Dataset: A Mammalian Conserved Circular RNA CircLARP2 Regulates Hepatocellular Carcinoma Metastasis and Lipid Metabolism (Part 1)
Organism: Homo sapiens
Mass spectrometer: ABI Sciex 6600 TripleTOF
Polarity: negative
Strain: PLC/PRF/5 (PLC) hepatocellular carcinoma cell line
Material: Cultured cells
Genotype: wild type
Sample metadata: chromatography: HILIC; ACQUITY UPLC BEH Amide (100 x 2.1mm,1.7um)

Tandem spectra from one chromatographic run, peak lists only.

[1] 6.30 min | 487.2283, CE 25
MZ	RA %
419.182	14
379.759	5
351.253	100
283.265	45
247.152	5
112.985	90

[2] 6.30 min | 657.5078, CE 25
MZ	RA %
589.521	40
351.253	100
283.265	79
213.942	12
193.229	4
174.957	5
167.020	4
102.134	4

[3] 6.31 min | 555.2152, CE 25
MZ	RA %
487.173	20
408.352	8
351.253	79
304.917	10
283.266	11
248.907	8
227.047	7
180.974	8
120.064	7
112.985	100

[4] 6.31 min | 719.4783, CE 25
MZ	RA %
651.607	7
651.491	100
413.224	86
301.948	4
266.090	4
214.002	11
204.164	3
144.058	4

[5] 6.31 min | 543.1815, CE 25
MZ	RA %
543.183	80
518.242	5
475.365	5
413.223	90
354.867	4
338.879	6
174.956	100
157.170	4
146.961	12
137.010	4

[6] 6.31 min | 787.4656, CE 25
MZ	RA %
651.492	68
490.169	6
413.224	100
267.774	6
174.956	9
89.940	4

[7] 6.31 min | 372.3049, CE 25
MZ	RA %
310.784	8
304.914	53
236.247	7
235.927	15
174.956	100
134.943	6

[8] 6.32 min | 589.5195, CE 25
MZ	RA %
589.519	49
301.949	2
283.265	100

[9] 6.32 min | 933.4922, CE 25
MZ	RA %
865.507	87
844.196	7
327.235	100
283.244	43
229.197	10
214.156	13
214.133	10
208.145	7
183.972	6
167.967	7
152.997	9

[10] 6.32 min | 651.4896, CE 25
MZ	RA %
651.490	100
365.349	1
248.633	1
136.096	1
122.417	1
112.296	1

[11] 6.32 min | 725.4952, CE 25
MZ	RA %
589.520	26
560.167	6
402.166	6
351.252	100
346.206	6
283.265	46
129.134	5
112.985	23

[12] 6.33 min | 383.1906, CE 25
MZ	RA %
383.191	100
268.902	5
210.802	5
178.949	14
116.928	23
99.925	9
94.972	4

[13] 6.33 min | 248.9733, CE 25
MZ	RA %
248.974	76
180.973	2
180.923	4
180.912	7
112.985	100

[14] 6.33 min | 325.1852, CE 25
MZ	RA %
325.184	100
254.232	3
189.008	16
174.955	6
163.110	3
146.959	3
120.883	3
114.857	3
104.953	5

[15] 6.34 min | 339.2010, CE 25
MZ	RA %
339.201	100
288.904	4
167.175	4
156.999	4
126.905	4

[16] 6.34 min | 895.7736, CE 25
MZ	RA %
589.520	100
328.698	9
283.266	70
134.867	10

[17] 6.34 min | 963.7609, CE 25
MZ	RA %
764.036	13
589.520	88
419.364	12
352.073	11
351.253	100
283.264	79
262.921	11
190.901	12
168.202	14
118.138	10

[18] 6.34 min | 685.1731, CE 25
MZ	RA %
481.212	34
413.224	100
242.943	34
215.824	27
174.955	87

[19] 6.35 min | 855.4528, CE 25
MZ	RA %
662.693	10
651.486	58
413.223	100
357.432	10
174.955	19

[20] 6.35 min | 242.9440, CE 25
MZ	RA %
174.956	100
146.961	28

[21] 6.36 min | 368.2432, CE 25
MZ	RA %
368.243	34
301.946	16
232.915	27
231.932	17
214.978	35
177.163	10
174.956	43
170.975	12
164.927	100
81.869	11

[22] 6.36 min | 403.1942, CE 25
MZ	RA %
403.196	100
301.899	12
231.244	6
198.923	15
174.956	7
154.933	13
112.985	7
96.969	6
96.959	7

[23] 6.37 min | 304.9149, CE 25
MZ	RA %
304.915	3
174.956	100
146.961	17

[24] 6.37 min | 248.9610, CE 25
MZ	RA %
180.972	3
180.923	4
180.912	8
112.985	100

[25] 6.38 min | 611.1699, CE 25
MZ	RA %
554.433	25
543.180	100
387.719	22
336.242	20
174.956	83
123.874	22
81.883	22

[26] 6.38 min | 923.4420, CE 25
MZ	RA %
651.490	36
459.812	30
413.225	100
307.051	34
217.931	25
175.013	26
158.000	25
148.037	29

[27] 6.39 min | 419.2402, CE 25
MZ	RA %
419.241	100
375.255	9
375.176	19
351.253	33
333.000	9
325.253	8
283.265	22
174.956	12
146.961	11
112.985	28

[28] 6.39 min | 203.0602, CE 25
MZ	RA %
203.060	27
161.013	100
158.998	5
158.893	2
156.999	7
118.966	9
115.920	3
114.938	8

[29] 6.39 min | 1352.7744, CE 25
MZ	RA %
1352.771	42
916.182	15
290.088	100
257.997	17
217.982	20
170.102	17
150.056	14
128.044	12
115.984	14
101.024	18
87.008	56

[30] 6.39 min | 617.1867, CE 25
MZ	RA %
548.166	7
481.214	15
413.224	100
328.879	6
242.943	16
228.886	8
213.834	14
213.812	18
174.956	60
143.166	7
142.130	7

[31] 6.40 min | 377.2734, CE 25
MZ	RA %
309.281	56
247.795	29
240.962	31
240.930	46
228.129	31
174.956	27
167.859	27
145.171	27
112.985	36
104.953	100

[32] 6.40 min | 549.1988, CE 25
MZ	RA %
545.457	8
413.223	100
344.893	14
301.785	7
249.908	7
242.946	9
215.158	19
174.956	67
89.932	8

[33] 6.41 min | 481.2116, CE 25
MZ	RA %
413.224	100
276.909	6
249.231	5
174.956	30

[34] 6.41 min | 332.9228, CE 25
MZ	RA %
286.958	6
265.150	21
248.303	4
180.973	7
174.957	10
112.985	100

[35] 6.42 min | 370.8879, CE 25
MZ	RA %
244.796	14
234.913	26
217.930	19
174.956	56
166.924	100
147.974	14

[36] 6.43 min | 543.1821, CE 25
MZ	RA %
543.178	56
526.718	14
413.222	66
406.867	13
338.878	21
319.334	15
270.889	15
258.752	12
215.926	13
198.136	11
191.790	11
175.809	11
174.956	100
83.909	10

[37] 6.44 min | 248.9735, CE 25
MZ	RA %
248.974	72
180.973	2
180.924	4
180.912	10
112.985	100

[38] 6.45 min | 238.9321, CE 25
MZ	RA %
223.028	6
214.865	7
195.139	3
170.944	5
170.882	7
112.985	8
102.956	100

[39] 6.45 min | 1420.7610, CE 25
MZ	RA %
1131.348	85
1116.174	100
589.272	81
497.076	94
352.327	85
266.891	80
110.959	79

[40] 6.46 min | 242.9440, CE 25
MZ	RA %
174.956	100
146.961	27

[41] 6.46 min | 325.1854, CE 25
MZ	RA %
325.185	100
279.856	3
216.998	5
210.951	5
189.008	34
174.956	9
156.799	4
146.962	6
140.957	3
126.905	4
104.953	5

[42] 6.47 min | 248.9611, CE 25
MZ	RA %
180.972	3
180.924	4
180.912	10
112.985	100

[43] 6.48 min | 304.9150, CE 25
MZ	RA %
304.916	3
174.956	100
146.961	16

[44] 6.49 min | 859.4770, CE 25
MZ	RA %
796.358	17
791.497	81
544.981	17
480.814	18
327.235	45
283.244	18
253.218	100
181.911	16
128.949	17
81.028	17

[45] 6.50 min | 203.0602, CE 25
MZ	RA %
203.060	23
201.045	2
175.065	3
161.013	100
158.997	3
156.999	8
118.966	10
114.938	9

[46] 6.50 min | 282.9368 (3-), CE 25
MZ	RA %
305.598	15
214.949	28
204.152	11
199.653	11
174.956	19
152.979	27
146.982	14
146.961	100
82.743	11

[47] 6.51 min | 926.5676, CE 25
MZ	RA %
270.892	58
233.886	51
217.925	79
187.097	60
152.961	56
112.985	100
107.116	53
100.927	49
75.914	62

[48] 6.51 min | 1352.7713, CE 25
MZ	RA %
1098.231	23
934.341	23
896.193	27
848.261	24
475.449	25
443.712	24
290.090	100
101.024	23
87.008	77
80.093	22

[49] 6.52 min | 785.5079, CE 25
MZ	RA %
657.498	10
583.112	8
581.061	8
476.789	8
219.864	8
213.856	27
112.985	100

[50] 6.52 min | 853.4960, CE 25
MZ	RA %
426.668	13
390.890	13
241.747	12
215.041	24
118.865	12
115.094	9
112.985	100
97.112	10
95.905	11

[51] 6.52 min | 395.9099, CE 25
MZ	RA %
259.933	10
217.914	9
191.946	100
183.948	10
174.955	12
149.976	8
82.930	7

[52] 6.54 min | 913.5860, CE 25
MZ	RA %
913.586	100
739.582	8
605.382	7
534.904	7
301.902	8
257.155	25
213.758	24
118.001	7
113.026	6
112.985	11

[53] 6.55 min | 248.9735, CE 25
MZ	RA %
248.974	77
180.973	3
180.924	4
180.912	10
112.985	100

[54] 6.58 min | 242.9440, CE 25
MZ	RA %
174.956	100
146.961	27

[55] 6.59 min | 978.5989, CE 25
MZ	RA %
393.801	49
214.774	100
193.140	37
180.140	42
112.985	57

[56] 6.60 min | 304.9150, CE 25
MZ	RA %
304.915	4
174.956	100
146.961	17

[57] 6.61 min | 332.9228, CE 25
MZ	RA %
307.025	6
267.094	4
265.149	17
264.938	5
216.085	6
210.915	5
196.886	6
191.102	4
180.974	5
174.956	9
146.065	4
112.985	100

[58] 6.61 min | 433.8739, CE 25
MZ	RA %
283.274	28
223.083	29
217.915	36
177.130	23
174.956	100
146.961	33

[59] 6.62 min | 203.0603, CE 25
MZ	RA %
203.060	22
175.065	2
161.013	100
158.997	4
156.999	6
134.977	2
118.966	11
114.938	8

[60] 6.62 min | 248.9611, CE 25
MZ	RA %
180.973	3
180.924	4
180.912	10
112.985	100

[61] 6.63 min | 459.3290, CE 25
MZ	RA %
459.329	100
254.921	6
240.845	3
214.909	5
214.890	4
174.956	6
148.850	2
112.986	2
102.956	3

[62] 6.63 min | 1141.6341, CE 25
MZ	RA %
1141.639	93
628.189	35
510.456	30
473.082	36
314.785	29
296.788	32
213.862	100
127.893	31
104.102	28

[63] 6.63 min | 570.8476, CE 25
MZ	RA %
434.875	32
304.916	100
174.956	26
170.086	15
168.910	15

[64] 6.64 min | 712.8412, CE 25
MZ	RA %
440.891	11
391.839	12
372.902	16
310.935	11
304.914	100
185.099	9
174.956	12
112.985	17

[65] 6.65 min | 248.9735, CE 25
MZ	RA %
248.974	70
180.973	3
180.924	4
180.912	10
112.985	100

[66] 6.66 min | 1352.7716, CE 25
MZ	RA %
1060.032	30
666.079	30
436.258	26
355.962	24
326.029	25
323.319	28
290.090	65
255.957	26
213.757	100
110.112	23
87.008	28
83.883	24

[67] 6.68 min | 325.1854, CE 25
MZ	RA %
325.184	100
209.813	3
207.756	4
189.008	34
188.931	3
174.956	5
146.961	5
126.904	8
104.953	6
102.898	3

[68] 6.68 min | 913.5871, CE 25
MZ	RA %
469.860	70
345.406	52
216.211	100
112.985	56
83.913	52

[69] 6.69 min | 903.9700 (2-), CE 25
MZ	RA %
1803.698	11
903.968	100
306.747	9
290.089	94
215.326	19
112.985	14
99.465	9
95.389	9
89.271	8
87.008	45

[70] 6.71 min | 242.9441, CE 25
MZ	RA %
174.956	100
146.961	26

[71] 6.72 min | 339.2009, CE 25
MZ	RA %
339.201	100
288.904	7
214.257	14
203.936	7
158.927	7
134.976	11

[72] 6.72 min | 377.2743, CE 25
MZ	RA %
308.905	24
217.934	24
213.090	22
174.957	25
172.845	23
160.843	21
112.985	58
104.953	100

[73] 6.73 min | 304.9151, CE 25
MZ	RA %
304.915	4
174.956	100
146.961	18

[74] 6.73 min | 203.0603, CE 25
MZ	RA %
203.060	25
201.045	3
184.949	3
175.065	3
161.013	100
158.997	5
156.999	8
118.966	9
114.938	8

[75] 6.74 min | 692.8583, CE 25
MZ	RA %
352.918	60
284.933	100
253.218	33
216.946	37
214.054	71
214.033	34
156.957	31

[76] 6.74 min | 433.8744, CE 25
MZ	RA %
215.051	52
174.956	100
153.213	32
89.350	27
77.030	27

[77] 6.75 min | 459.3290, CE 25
MZ	RA %
459.330	100
280.007	8
254.919	18
230.879	6
222.122	7
213.818	6
174.956	17
102.956	13
91.882	6

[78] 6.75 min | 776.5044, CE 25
MZ	RA %
776.505	100
513.691	11
255.233	19
214.902	23
112.985	16
91.969	9

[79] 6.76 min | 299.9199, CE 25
MZ	RA %
231.932	51
217.929	28
187.942	100
183.913	38

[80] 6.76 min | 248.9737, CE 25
MZ	RA %
248.974	72
180.973	3
180.923	5
180.912	8
112.985	100

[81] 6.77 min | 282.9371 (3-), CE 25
MZ	RA %
713.385	12
214.949	27
214.470	30
174.956	14
169.790	10
152.978	21
146.982	19
146.961	100
96.647	10
93.092	10
89.092	10
84.400	9

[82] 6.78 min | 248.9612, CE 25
MZ	RA %
180.973	3
180.923	5
180.912	9
112.985	100

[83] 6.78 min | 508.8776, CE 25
MZ	RA %
304.915	100
304.876	7
174.956	47
147.897	3

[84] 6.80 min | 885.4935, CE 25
MZ	RA %
817.510	93
670.001	31
565.334	28
460.563	32
327.236	50
279.233	100
223.119	27

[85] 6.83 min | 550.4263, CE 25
MZ	RA %
550.426	100
414.894	5
346.902	15
278.915	64
267.214	4
171.103	10
168.043	5

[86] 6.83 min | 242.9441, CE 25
MZ	RA %
174.956	100
146.961	25

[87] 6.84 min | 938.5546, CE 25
MZ	RA %
938.554	100
428.745	9
248.766	8
197.908	9

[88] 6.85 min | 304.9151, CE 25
MZ	RA %
304.915	3
174.956	100
146.961	17

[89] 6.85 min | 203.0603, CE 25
MZ	RA %
203.060	24
201.045	2
184.949	3
161.013	100
158.997	4
156.999	9
118.966	10
114.938	7

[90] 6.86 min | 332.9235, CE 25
MZ	RA %
265.147	21
215.244	6
196.887	8
180.973	8
176.180	4
174.956	11
112.985	100

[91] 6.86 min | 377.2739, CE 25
MZ	RA %
367.727	28
240.965	28
240.932	26
216.803	28
174.956	44
172.942	36
130.900	25
104.953	100
